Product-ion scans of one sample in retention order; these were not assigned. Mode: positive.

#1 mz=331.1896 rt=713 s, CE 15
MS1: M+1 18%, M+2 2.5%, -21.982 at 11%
312.1606, 62; 303.1627, 53; 302.1568, 25; 294.1530, 62; 292.1212, 21;
291.1177, 53; 286.9295, 35; 274.1304, 23; 254.1618, 48; 222.1031, 24;
188.1321, 72; 188.1071, 43; 180.1095, 29; 175.0987, 30; 171.1042, 100;
166.0835, 41; 165.0930, 22; 164.0949, 31; 127.0105, 55; 125.1012, 24;
125.0971, 23; 120.9864, 35

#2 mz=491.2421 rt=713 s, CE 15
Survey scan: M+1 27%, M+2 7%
491.2421, 37; 434.1733, 11; 433.1769, 34; 432.1727, 100; 431.1572, 3;
415.1669, 3; 415.1530, 3; 414.1635, 11; 386.1712, 3; 312.1582, 4;
298.0918, 1; 295.1522, 5; 294.1480, 20; 276.1393, 3; 266.1543, 5;
248.1467, 1; 237.0913, 2; 208.1182, 2; 191.0950, 2; 163.1006, 3;
162.1138, 1; 145.0902, 2

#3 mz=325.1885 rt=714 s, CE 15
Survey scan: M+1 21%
325.1867, 39; 277.8329, 5; 268.1408, 8; 268.1352, 16; 267.1225, 25;
266.1189, 100; 238.1257, 19; 224.1137, 6; 210.1368, 6; 206.1038, 5;
190.0484, 5; 178.0708, 5; 165.0809, 4; 153.0814, 14; 146.0167, 5;
143.0965, 4; 135.0704, 8; 125.0994, 9; 122.0607, 9; 107.0777, 10;
105.0618, 5; 97.0937, 10

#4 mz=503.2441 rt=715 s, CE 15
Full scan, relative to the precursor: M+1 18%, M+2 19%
503.2477, 30; 474.6877, 11; 464.7801, 9; 454.1476, 10; 446.2014, 8;
445.1931, 11; 445.1750, 20; 444.1752, 100; 444.1664, 26; 429.2706, 11;
388.1516, 13; 321.7675, 12; 306.1483, 10; 256.1843, 10; 242.1990, 9;
236.1597, 17; 219.1354, 12; 199.0126, 15; 168.0943, 8; 136.0652, 9;
118.0585, 8; 88.8722, 8

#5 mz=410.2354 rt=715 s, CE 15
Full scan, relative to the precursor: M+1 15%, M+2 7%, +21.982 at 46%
410.2328, 60; 352.1988, 25; 352.1679, 26; 351.1818, 39; 351.1642, 49;
341.1278, 45; 323.1704, 100; 321.2015, 51; 305.1693, 42; 271.1576, 38;
224.0816, 25; 211.1304, 36; 206.1025, 57; 196.1214, 55; 194.1030, 32;
151.9166, 22; 146.0983, 60; 145.0900, 41; 135.1074, 66; 125.0952, 31;
108.0727, 53; 105.9473, 32

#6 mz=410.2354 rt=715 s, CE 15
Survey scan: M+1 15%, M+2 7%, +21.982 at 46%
410.2321, 83; 383.1472, 33; 353.1699, 24; 352.1565, 27; 351.1671, 100;
351.1561, 24; 350.1822, 30; 323.1770, 23; 312.6995, 25; 310.1651, 24;
309.1600, 31; 309.1538, 30; 282.1483, 37; 278.1237, 29; 263.1579, 24;
224.1125, 58; 211.1930, 35; 196.1243, 23; 189.1275, 27; 179.0929, 24;
164.1030, 26; 150.1178, 38

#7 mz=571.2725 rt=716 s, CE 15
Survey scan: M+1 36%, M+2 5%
571.2697, 89; 515.1948, 12; 514.2189, 19; 514.1920, 12; 513.2117, 18;
513.2020, 43; 512.2063, 100; 484.2152, 22; 471.1972, 19; 470.1994, 46;
453.1931, 12; 367.1476, 19; 346.1837, 11; 332.1697, 9; 324.1132, 14;
316.7690, 10; 304.1759, 10; 274.1233, 10; 247.1289, 35; 233.0823, 14;
219.0472, 10; 176.1323, 9

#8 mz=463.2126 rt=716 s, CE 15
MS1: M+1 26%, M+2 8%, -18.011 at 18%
463.2135, 42; 446.4732, 6; 406.1573, 6; 405.1505, 16; 405.1426, 6;
404.1443, 100; 369.1248, 6; 368.7249, 9; 338.9217, 11; 335.7049, 5;
331.3428, 5; 325.8111, 8; 316.1172, 5; 292.9761, 6; 289.9118, 6;
266.1194, 17; 229.0698, 11; 153.0791, 6; 147.0026, 7; 134.9845, 6;
125.0881, 6; 91.9010, 7

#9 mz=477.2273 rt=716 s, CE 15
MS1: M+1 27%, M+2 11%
477.2334, 14; 477.2244, 19; 471.9052, 8; 456.3024, 7; 430.6638, 12;
420.1668, 15; 419.1607, 29; 418.1597, 100; 400.1481, 10; 385.0520, 7;
374.1162, 8; 362.0487, 9; 337.2380, 10; 325.1492, 7; 280.1310, 15;
243.1188, 8; 224.1118, 18; 152.0968, 9; 149.0874, 9; 121.0575, 6;
105.0651, 7; 83.0790, 7

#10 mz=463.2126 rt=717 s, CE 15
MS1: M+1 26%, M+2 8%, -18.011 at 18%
463.2141, 77; 454.2780, 5; 406.1564, 5; 405.1507, 7; 405.1439, 24;
404.1645, 6; 404.1441, 100; 396.6830, 15; 388.1467, 11; 386.3231, 7;
268.1412, 8; 266.1195, 22; 240.1104, 6; 220.1203, 10; 181.0665, 7;
180.0828, 5; 163.0641, 7; 146.1161, 6; 142.0410, 7; 135.1241, 8;
111.0720, 9; 69.9241, 6

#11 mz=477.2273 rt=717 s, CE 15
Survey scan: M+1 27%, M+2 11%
477.2310, 21; 421.1829, 8; 419.1598, 16; 418.1591, 100; 404.4035, 6;
401.1521, 9; 400.1455, 13; 381.2901, 5; 338.8848, 6; 306.1670, 5;
302.7580, 6; 298.1432, 11; 280.1354, 29; 263.0565, 8; 232.0793, 5;
222.0967, 8; 202.0910, 5; 178.1108, 5; 177.0821, 6; 158.0896, 15;
107.0791, 6; 94.0566, 6

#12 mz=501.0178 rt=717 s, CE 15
480.3844, 19; 472.6765, 11; 446.1765, 12; 445.1703, 40; 444.1732, 100;
442.1953, 25; 441.1747, 40; 427.0226, 17; 392.3944, 11; 389.1583, 12;
388.1482, 42; 384.7164, 14; 365.4254, 11; 328.0421, 13; 306.1523, 12;
298.8912, 12; 236.1584, 14; 190.1074, 11; 165.1010, 14; 162.0770, 17;
151.0146, 10; 122.0908, 12

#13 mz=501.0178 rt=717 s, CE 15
494.5161, 10; 445.1841, 14; 445.1718, 33; 444.8818, 10; 444.1862, 62;
444.1729, 100; 441.1666, 15; 433.3533, 13; 390.1637, 12; 372.9339, 14;
369.1039, 12; 323.8260, 16; 306.1435, 11; 282.1593, 10; 222.2406, 10;
191.1013, 16; 177.1272, 10; 176.1251, 13; 165.0774, 19; 161.0536, 18;
146.9970, 12; 125.0759, 10

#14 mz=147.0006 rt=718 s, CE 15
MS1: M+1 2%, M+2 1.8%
142.1264, 100; 133.0019, 22; 120.9158, 51; 103.0519, 52; 100.8655, 33;
100.8504, 45; 77.0332, 37

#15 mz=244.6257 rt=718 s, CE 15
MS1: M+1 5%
194.0621, 39; 189.0426, 46; 188.1654, 39; 161.0962, 75; 160.1013, 63;
147.0820, 68; 126.0691, 48; 122.0884, 46; 118.9858, 71; 91.0500, 55;
83.0071, 100

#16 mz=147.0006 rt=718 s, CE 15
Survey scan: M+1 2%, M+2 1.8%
137.3749, 100; 98.4108, 28

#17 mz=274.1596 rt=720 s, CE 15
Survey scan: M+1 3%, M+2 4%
254.0293, 34; 253.1068, 16; 252.1028, 100; 224.1125, 35; 215.0902, 60;
202.0736, 19; 198.0426, 18; 191.0832, 14; 191.0258, 19; 183.0338, 18;
180.1241, 25; 176.0956, 27; 152.0627, 21; 138.1670, 14; 127.0862, 18;
121.0575, 26; 121.0528, 12; 95.0440, 13; 93.0642, 35; 82.0613, 28;
78.9790, 57; 65.0359, 40

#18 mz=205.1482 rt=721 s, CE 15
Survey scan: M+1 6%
180.0879, 60; 164.0977, 89; 147.0499, 54; 146.9355, 46; 137.0512, 54;
136.0658, 97; 124.1037, 46; 121.0593, 97; 112.0676, 43; 107.0744, 60;
94.0604, 100; 84.0754, 67

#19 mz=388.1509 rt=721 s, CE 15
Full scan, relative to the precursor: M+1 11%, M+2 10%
388.1512, 100; 335.1410, 18; 274.1397, 9; 268.1342, 19; 249.1420, 11;
223.1700, 15; 222.1322, 84; 215.0412, 10; 202.0382, 19; 193.0852, 19;
165.0811, 16; 165.0769, 11; 164.0950, 16; 163.1039, 8; 152.0939, 10;
146.0864, 13; 141.0910, 20; 125.0971, 19; 123.0378, 13; 96.0502, 10;
78.9792, 12; 67.0510, 10

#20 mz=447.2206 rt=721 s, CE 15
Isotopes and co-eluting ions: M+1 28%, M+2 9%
447.2192, 17; 390.1518, 9; 389.1711, 3; 389.1526, 24; 388.1749, 6;
388.1517, 100; 387.1657, 24; 268.1351, 5; 249.1429, 3; 223.1367, 3;
222.1337, 52; 194.1051, 4; 166.0832, 5; 165.0791, 15; 164.0946, 6;
147.0735, 4; 137.0872, 4; 137.0623, 4; 136.1055, 3; 112.0696, 3;
97.0948, 6; 95.0782, 3

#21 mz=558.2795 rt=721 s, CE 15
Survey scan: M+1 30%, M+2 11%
558.2818, 33; 503.2002, 6; 501.2214, 7; 500.2082, 45; 499.2329, 4;
499.2112, 100; 481.2129, 7; 481.0787, 7; 472.1968, 5; 453.1719, 6;
363.9987, 4; 362.1816, 9; 361.1871, 5; 344.0720, 5; 326.9958, 5;
310.0181, 11; 286.1467, 5; 259.1140, 5; 242.1396, 5; 232.1159, 5;
180.0890, 5; 126.0837, 9

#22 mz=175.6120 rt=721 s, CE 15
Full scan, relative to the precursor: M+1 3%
127.1145, 100; 117.5101, 39; 108.0839, 71

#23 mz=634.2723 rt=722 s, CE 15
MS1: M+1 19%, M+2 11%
634.2725, 53; 579.2068, 11; 578.2020, 15; 577.2007, 15; 576.9575, 10;
576.2136, 12; 576.2014, 38; 576.1801, 20; 575.2051, 100; 558.1935, 14;
554.5804, 11; 548.2052, 9; 535.0215, 10; 497.1436, 14; 469.1125, 10;
380.4013, 18; 360.0662, 9; 307.1804, 14; 289.1672, 19; 251.1456, 13;
176.1324, 18; 147.1475, 10

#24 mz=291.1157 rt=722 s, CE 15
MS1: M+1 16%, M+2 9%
291.1150, 35; 288.1886, 7; 285.8291, 5; 271.1504, 6; 264.1401, 5;
234.0950, 4; 211.1156, 14; 210.0987, 11; 207.0877, 8; 193.1162, 6;
189.0487, 6; 189.0443, 14; 187.0298, 22; 171.1044, 6; 171.0349, 4;
147.0027, 5; 125.0983, 100; 111.0719, 18; 108.0717, 6; 105.0629, 9;
93.0653, 6; 74.0924, 5

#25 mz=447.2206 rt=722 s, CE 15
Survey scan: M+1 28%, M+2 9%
447.2175, 17; 390.1537, 6; 390.1429, 3; 389.1528, 27; 388.1499, 100;
387.1665, 32; 268.1324, 3; 250.1261, 3; 249.1433, 5; 223.1386, 3;
222.1328, 43; 194.1412, 2; 194.1039, 5; 193.1198, 3; 165.0792, 11;
147.0696, 2; 138.0865, 3; 137.0859, 4; 136.1029, 4; 123.0365, 2;
112.0668, 4; 109.0933, 4

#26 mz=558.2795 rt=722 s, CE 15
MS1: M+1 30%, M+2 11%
558.2815, 63; 511.2805, 5; 501.2032, 4; 501.1928, 5; 500.2188, 24;
500.1949, 12; 500.1522, 4; 499.2097, 100; 481.2068, 7; 472.2135, 4;
388.6585, 4; 361.1860, 5; 332.8851, 7; 320.1078, 5; 307.1659, 5;
303.1481, 6; 261.1408, 6; 224.1086, 4; 139.0931, 6; 126.0789, 8;
124.0650, 6; 112.0690, 4

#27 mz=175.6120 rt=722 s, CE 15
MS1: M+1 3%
163.0187, 78; 79.0488, 100

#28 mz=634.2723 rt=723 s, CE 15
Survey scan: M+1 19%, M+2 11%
634.2734, 55; 605.7185, 4; 577.2003, 13; 576.2336, 6; 576.2139, 23;
576.1914, 9; 575.2019, 100; 557.2013, 7; 557.1760, 4; 522.2881, 7;
482.1315, 5; 427.0396, 5; 388.0553, 7; 335.1733, 8; 308.1856, 4;
307.1476, 5; 289.1687, 4; 234.1165, 4; 204.1225, 5; 176.1299, 4;
158.9453, 5; 99.0633, 6

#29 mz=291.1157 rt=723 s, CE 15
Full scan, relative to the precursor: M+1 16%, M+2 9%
291.1123, 39; 277.0154, 11; 243.2858, 15; 213.0790, 18; 206.0983, 7;
206.0640, 11; 190.0438, 14; 189.0456, 15; 178.0724, 11; 171.1021, 29;
165.0412, 11; 160.0660, 10; 150.0520, 10; 126.1024, 27; 126.0991, 8;
126.0648, 17; 125.0984, 100; 98.0887, 7; 93.0631, 8; 84.0749, 23;
81.0645, 6; 77.0333, 10

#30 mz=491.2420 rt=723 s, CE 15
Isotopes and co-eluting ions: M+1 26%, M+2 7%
491.2412, 31; 434.1847, 5; 434.1715, 6; 433.1757, 22; 432.1732, 100;
414.1663, 10; 386.1717, 4; 344.1279, 2; 295.1563, 2; 295.1476, 2;
294.1477, 24; 276.1406, 3; 266.1551, 3; 248.1466, 4; 191.0931, 5;
189.0456, 1; 163.1006, 3; 153.1048, 3; 138.0829, 2; 121.0948, 2;
93.0641, 2; 69.0294, 3

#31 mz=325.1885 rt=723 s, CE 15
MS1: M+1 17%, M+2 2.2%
325.1898, 34; 268.1356, 11; 267.1230, 16; 266.1196, 100; 262.2008, 3;
249.0822, 4; 239.1109, 5; 238.1284, 7; 229.0729, 4; 225.1530, 4;
210.1344, 5; 210.0987, 3; 206.0984, 3; 192.1229, 9; 182.1413, 4;
181.0722, 3; 163.0622, 3; 153.0793, 5; 128.0636, 3; 121.0946, 5;
111.0734, 17; 110.0502, 3

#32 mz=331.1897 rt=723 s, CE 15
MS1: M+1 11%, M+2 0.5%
312.1649, 39; 309.2284, 61; 306.1563, 50; 293.1567, 29; 277.1306, 100;
274.1571, 57; 272.1235, 62; 256.1309, 48; 234.1346, 32; 233.1198, 48;
228.0965, 44; 225.0753, 40; 214.0808, 55; 212.1140, 62; 207.0186, 30;
204.1125, 83; 189.1366, 54; 171.1048, 89; 155.0825, 48; 148.0988, 65;
125.0986, 95; 95.0446, 44

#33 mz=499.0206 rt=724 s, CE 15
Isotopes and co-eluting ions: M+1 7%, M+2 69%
494.7746, 11; 444.1802, 52; 444.1637, 11; 442.1877, 27; 441.1760, 30;
441.1545, 14; 440.1896, 100; 388.1476, 13; 373.1292, 10; 364.1741, 13;
347.2042, 13; 317.1658, 10; 258.1313, 12; 257.7654, 15; 248.1093, 13;
241.2593, 10; 180.1212, 10; 152.0631, 12; 136.1018, 19; 133.0893, 12;
100.0654, 14; 99.0586, 11

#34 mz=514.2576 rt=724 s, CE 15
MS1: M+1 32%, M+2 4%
514.2626, 47; 514.2505, 37; 457.1956, 11; 456.2069, 10; 456.1852, 16;
456.1697, 9; 455.2184, 15; 455.2068, 15; 455.1879, 100; 454.2090, 29;
454.1977, 26; 374.1502, 6; 295.3133, 6; 289.1676, 9; 282.0944, 6;
264.1409, 6; 261.1415, 11; 255.0610, 8; 179.0843, 20; 173.1173, 7;
159.1063, 8; 124.1039, 6

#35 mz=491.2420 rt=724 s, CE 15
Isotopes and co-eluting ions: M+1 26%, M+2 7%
491.2426, 36; 434.1798, 6; 434.1681, 2; 433.1755, 18; 432.1737, 100;
414.1628, 8; 396.1529, 2; 386.1703, 2; 294.1489, 18; 276.1394, 6;
266.1522, 2; 248.1454, 3; 192.0952, 2; 191.0927, 3; 181.1084, 1;
180.0895, 1; 168.0545, 2; 165.1179, 1; 149.0866, 2; 147.1056, 2;
121.0923, 2; 107.0779, 1

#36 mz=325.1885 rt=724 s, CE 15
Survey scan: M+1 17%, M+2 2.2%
325.1867, 24; 298.1775, 4; 294.9870, 8; 268.1413, 6; 268.1342, 7;
267.1215, 21; 266.1191, 100; 265.1376, 6; 250.1214, 4; 238.1265, 31;
210.1339, 5; 210.0964, 9; 178.1071, 4; 165.0795, 4; 162.0821, 6;
154.0746, 4; 153.0818, 6; 143.0414, 4; 111.0726, 6; 107.0793, 4;
93.0627, 7; 91.0468, 7

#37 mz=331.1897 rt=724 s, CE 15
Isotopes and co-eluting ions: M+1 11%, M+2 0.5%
316.2379, 31; 304.1530, 45; 302.1604, 71; 291.1133, 75; 275.1604, 65;
273.1209, 49; 272.2836, 33; 245.0996, 26; 238.1487, 33; 231.0652, 26;
213.1085, 73; 212.1089, 29; 167.1193, 80; 162.0902, 42; 125.0997, 100;
124.0699, 25; 122.0566, 39; 108.0754, 37; 102.0295, 29; 94.0603, 56;
83.0447, 45; 78.9787, 36

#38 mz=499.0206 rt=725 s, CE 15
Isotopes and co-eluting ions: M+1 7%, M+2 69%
445.4420, 24; 444.1924, 18; 444.1781, 100; 444.1663, 29; 443.1961, 18;
441.1727, 69; 440.1896, 80; 434.1370, 19; 388.1481, 25; 361.1816, 12;
342.1126, 26; 305.1010, 15; 281.0524, 21; 179.1077, 30; 166.0797, 23;
153.1035, 19; 133.0892, 13; 124.0658, 19; 119.0768, 13; 110.0537, 16;
99.0609, 15; 93.0650, 22

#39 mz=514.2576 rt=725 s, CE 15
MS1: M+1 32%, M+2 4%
514.2540, 89; 459.1794, 10; 458.2001, 11; 457.1967, 10; 456.1897, 17;
456.1729, 21; 455.2093, 28; 455.1898, 100; 455.1655, 11; 454.2094, 52;
454.1954, 13; 435.6997, 15; 398.6747, 10; 374.1400, 19; 336.1690, 12;
335.1626, 11; 307.1775, 15; 289.1729, 27; 248.1334, 9; 240.0812, 10;
177.1431, 15; 112.0678, 19

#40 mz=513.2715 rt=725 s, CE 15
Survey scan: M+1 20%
513.2737, 47; 457.1926, 15; 456.2091, 14; 456.1995, 21; 456.1824, 23;
455.2072, 33; 455.1948, 45; 455.1864, 100; 454.2012, 92; 453.1661, 11;
443.7885, 20; 427.1981, 14; 414.1905, 13; 402.7202, 13; 334.1894, 12;
301.1026, 14; 224.0750, 11; 204.1209, 11; 139.0645, 12; 128.9853, 12;
112.0671, 21; 105.0674, 14

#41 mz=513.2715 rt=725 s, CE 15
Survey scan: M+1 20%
513.2716, 40; 503.2403, 8; 457.1878, 13; 456.1896, 25; 455.2032, 36;
455.1875, 51; 454.2036, 100; 437.0673, 8; 414.1360, 7; 412.7916, 10;
395.1706, 12; 337.4087, 10; 288.1836, 8; 261.1809, 8; 244.1693, 7;
216.1281, 12; 203.1403, 8; 202.0389, 7; 180.0899, 8; 178.1461, 9;
178.0736, 7; 112.0682, 13

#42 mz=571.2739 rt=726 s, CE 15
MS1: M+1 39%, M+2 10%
571.2771, 100; 515.2029, 14; 514.1989, 26; 513.2072, 55; 512.2051, 85;
498.3778, 10; 470.2143, 11; 470.1980, 47; 419.0941, 11; 392.7346, 17;
367.1390, 9; 350.2502, 20; 346.1882, 11; 262.1443, 10; 261.1375, 37;
237.0753, 14; 234.0433, 13; 225.2545, 11; 219.1331, 11; 202.1040, 14;
193.1190, 26; 125.0503, 11

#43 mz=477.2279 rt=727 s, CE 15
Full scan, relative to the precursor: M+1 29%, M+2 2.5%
477.2291, 44; 442.4267, 6; 427.3408, 5; 420.1617, 7; 420.1333, 7;
419.1610, 14; 418.1681, 21; 418.1586, 100; 401.1496, 6; 400.1509, 25;
399.7231, 6; 361.1172, 5; 339.2797, 5; 281.1342, 4; 280.1331, 13;
255.1267, 5; 224.0825, 5; 176.0943, 10; 170.0698, 6; 149.0871, 4;
148.1039, 5; 138.9430, 5

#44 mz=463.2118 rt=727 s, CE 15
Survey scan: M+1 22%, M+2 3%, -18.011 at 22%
463.2139, 100; 459.4073, 18; 434.1226, 9; 405.1448, 39; 404.1436, 99;
389.1533, 11; 344.1291, 20; 314.0338, 8; 309.1310, 14; 303.3418, 8;
284.1281, 14; 268.1343, 9; 268.0555, 8; 266.1196, 13; 215.1254, 12;
192.1238, 8; 189.9977, 9; 153.0823, 13; 139.0639, 8; 128.0651, 11;
111.0740, 9; 74.0924, 8

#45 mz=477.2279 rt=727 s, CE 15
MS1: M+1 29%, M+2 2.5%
477.2271, 22; 443.1909, 13; 432.4043, 6; 421.1782, 7; 420.1743, 10;
420.1557, 16; 419.1607, 38; 418.1670, 25; 418.1564, 100; 400.1548, 5;
361.0292, 20; 356.0719, 7; 318.0770, 6; 280.1349, 19; 276.0710, 5;
224.1127, 11; 178.1104, 6; 156.9492, 7; 149.0858, 6; 139.1024, 6;
138.0796, 6; 107.0781, 9

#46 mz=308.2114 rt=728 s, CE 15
292.6990, 12; 272.2902, 16; 269.9229, 19; 267.7048, 11; 250.1409, 12;
250.1269, 12; 249.1419, 100; 243.9452, 15; 243.0948, 18; 222.1516, 12;
221.9114, 12; 221.1455, 12; 207.1478, 13; 182.1054, 12; 164.0920, 14;
150.1183, 16; 134.9886, 20; 126.0800, 13; 105.0621, 16; 69.8985, 18;
61.0425, 13; 52.9197, 23

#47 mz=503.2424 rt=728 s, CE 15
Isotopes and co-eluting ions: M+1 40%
503.2406, 30; 479.8429, 15; 459.2550, 8; 445.1838, 16; 445.1709, 39;
444.1841, 13; 444.1730, 100; 406.2201, 8; 402.1764, 11; 388.1488, 29;
344.1263, 13; 343.3103, 9; 327.1233, 8; 319.2640, 12; 306.1476, 31;
276.0709, 13; 223.1361, 17; 222.1341, 10; 221.1017, 17; 136.0659, 10;
122.0871, 10; 111.9568, 9

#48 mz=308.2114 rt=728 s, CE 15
303.1457, 27; 279.1499, 13; 267.1563, 9; 251.1226, 14; 251.1073, 9;
250.1111, 15; 249.1436, 100; 230.0961, 22; 222.1168, 15; 196.1434, 19;
189.0477, 9; 188.0930, 14; 166.0756, 19; 154.0731, 11; 140.0969, 11;
139.0928, 9; 133.0853, 16; 125.0631, 17; 121.0544, 9; 121.0442, 22;
112.0695, 11; 95.0789, 9

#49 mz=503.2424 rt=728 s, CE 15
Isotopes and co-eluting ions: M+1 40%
503.2364, 21; 493.5497, 13; 448.1609, 15; 447.1964, 8; 447.1836, 16;
445.1738, 23; 444.1839, 28; 444.1720, 100; 432.9594, 11; 416.2299, 8;
388.1454, 10; 306.1527, 12; 242.0601, 10; 230.2104, 18; 222.1372, 8;
218.1385, 7; 194.1072, 8; 168.0913, 9; 165.1044, 8; 163.1122, 9;
156.0903, 11; 83.0077, 11

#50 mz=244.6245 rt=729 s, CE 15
222.1703, 42; 219.0834, 54; 207.0563, 28; 207.0123, 27; 198.7883, 27;
194.7765, 27; 192.9670, 29; 188.8241, 28; 187.0165, 68; 185.7946, 38;
183.1868, 100; 178.9474, 43; 171.9760, 34; 151.0658, 39; 140.8941, 77;
134.0858, 28; 133.9289, 23; 129.8542, 52; 126.9923, 72; 121.0532, 37;
93.0635, 24; 57.9641, 28

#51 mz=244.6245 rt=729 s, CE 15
237.1431, 100; 224.1152, 37; 224.0792, 37; 215.8140, 16; 211.2252, 19;
209.9960, 22; 207.0193, 28; 195.0507, 14; 190.9861, 49; 184.8731, 11;
164.8840, 34; 161.0962, 15; 149.0953, 25; 148.0632, 13; 144.0683, 21;
111.0512, 18; 108.0454, 19

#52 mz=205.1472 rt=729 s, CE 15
187.1131, 38; 166.0721, 82; 162.9005, 89; 154.0731, 27; 149.0493, 63;
143.1053, 30; 143.0466, 49; 141.8284, 37; 135.1104, 58; 133.0893, 48;
127.9359, 40; 126.0805, 41; 123.0564, 45; 121.0599, 29; 114.9788, 100;
96.9193, 45; 93.0639, 66; 91.1147, 44; 87.0961, 28; 77.0338, 45;
72.0941, 62; 61.8916, 30

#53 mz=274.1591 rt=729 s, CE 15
252.1048, 41; 251.1229, 74; 244.1524, 36; 235.1296, 31; 235.0952, 49;
216.0872, 100; 215.0932, 76; 207.1479, 36; 202.2600, 34; 191.0469, 38;
179.0813, 30; 178.1097, 34; 178.0739, 30; 171.0687, 28; 125.0763, 57;
121.0561, 87; 117.1293, 28; 110.0506, 33; 99.0631, 73; 93.0630, 48;
78.9789, 76; 67.0499, 28

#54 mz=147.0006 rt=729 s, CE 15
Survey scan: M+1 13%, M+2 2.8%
79.0527, 100; 50.7910, 52

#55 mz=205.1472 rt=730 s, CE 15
189.0252, 29; 180.0906, 37; 179.0788, 27; 165.0614, 100; 164.8213, 17;
164.0921, 30; 154.1097, 30; 152.0587, 77; 146.0764, 33; 129.1465, 16;
125.0679, 38; 110.8967, 53; 110.0523, 47; 107.0797, 23; 100.0730, 77;
91.0499, 30; 84.0374, 50; 79.0492, 33

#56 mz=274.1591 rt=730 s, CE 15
254.1056, 23; 252.1028, 75; 246.1492, 16; 236.1228, 17; 236.1128, 27;
208.1206, 19; 180.0860, 25; 167.0816, 24; 166.0746, 20; 166.0671, 20;
160.0990, 17; 157.0086, 29; 147.0916, 21; 146.0762, 20; 132.0681, 18;
131.0644, 21; 126.0814, 17; 121.0571, 100; 93.0630, 36; 81.0673, 27;
79.0495, 27; 77.0324, 19

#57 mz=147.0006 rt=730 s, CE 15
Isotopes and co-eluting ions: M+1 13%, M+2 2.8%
77.3408, 100

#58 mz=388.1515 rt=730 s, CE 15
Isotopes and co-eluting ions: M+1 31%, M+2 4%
388.1499, 100; 385.8535, 9; 384.4442, 9; 346.8802, 13; 333.7939, 11;
319.1081, 14; 300.3364, 8; 299.1227, 9; 284.7672, 11; 252.1052, 9;
249.1477, 9; 243.0931, 18; 222.1297, 25; 221.1478, 8; 204.1244, 10;
175.0651, 8; 170.1053, 8; 165.0781, 42; 137.0855, 11; 137.0073, 8;
112.0405, 12; 99.0634, 12

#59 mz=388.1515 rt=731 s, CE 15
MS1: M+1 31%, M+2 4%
388.1490, 100; 373.7068, 23; 370.7109, 19; 368.8043, 18; 340.2444, 29;
332.3918, 22; 318.3277, 13; 304.8975, 14; 298.1831, 37; 270.0613, 11;
222.1299, 58; 215.0596, 25; 205.2584, 14; 194.1038, 15; 182.1032, 37;
161.0953, 21; 154.1129, 12; 150.0842, 14; 137.0842, 31; 132.0726, 14;
105.0646, 13; 91.0479, 13

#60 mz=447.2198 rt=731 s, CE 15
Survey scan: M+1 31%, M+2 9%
447.2206, 22; 390.1520, 4; 390.1368, 2; 389.1735, 2; 389.1533, 21;
388.1744, 4; 388.1500, 100; 387.1646, 27; 268.1324, 4; 267.1522, 2;
250.1460, 2; 249.1414, 2; 223.1349, 5; 222.1337, 30; 183.0882, 2;
165.0784, 11; 137.0872, 4; 136.1025, 2; 112.0689, 2; 97.0945, 4;
81.0668, 3; 78.9792, 2

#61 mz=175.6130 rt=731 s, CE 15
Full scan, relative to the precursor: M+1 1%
137.5926, 100; 134.2883, 38; 97.7952, 57

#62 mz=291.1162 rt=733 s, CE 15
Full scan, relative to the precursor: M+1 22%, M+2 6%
261.8354, 7; 260.1118, 5; 233.1111, 6; 216.0539, 13; 211.0666, 6;
209.1108, 5; 190.0446, 7; 189.0434, 19; 172.0089, 6; 171.1027, 18;
171.0983, 11; 146.0851, 5; 136.0674, 7; 132.0718, 7; 126.1053, 10;
126.1012, 11; 125.0982, 100; 108.0499, 5; 93.0630, 6; 84.0754, 8;
83.0812, 9; 69.0286, 8

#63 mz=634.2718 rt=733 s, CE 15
634.2723, 43; 577.2146, 5; 577.2038, 11; 577.1900, 7; 576.2410, 14;
576.2041, 51; 575.1998, 100; 560.2061, 5; 559.1867, 5; 558.1827, 5;
557.1983, 5; 497.1383, 5; 439.1059, 6; 335.1719, 10; 317.1589, 6;
289.1665, 5; 234.1736, 5; 232.1198, 5; 219.9921, 5; 205.1046, 6;
204.1289, 5; 164.1020, 7

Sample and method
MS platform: Waters SYNAPT G2-S
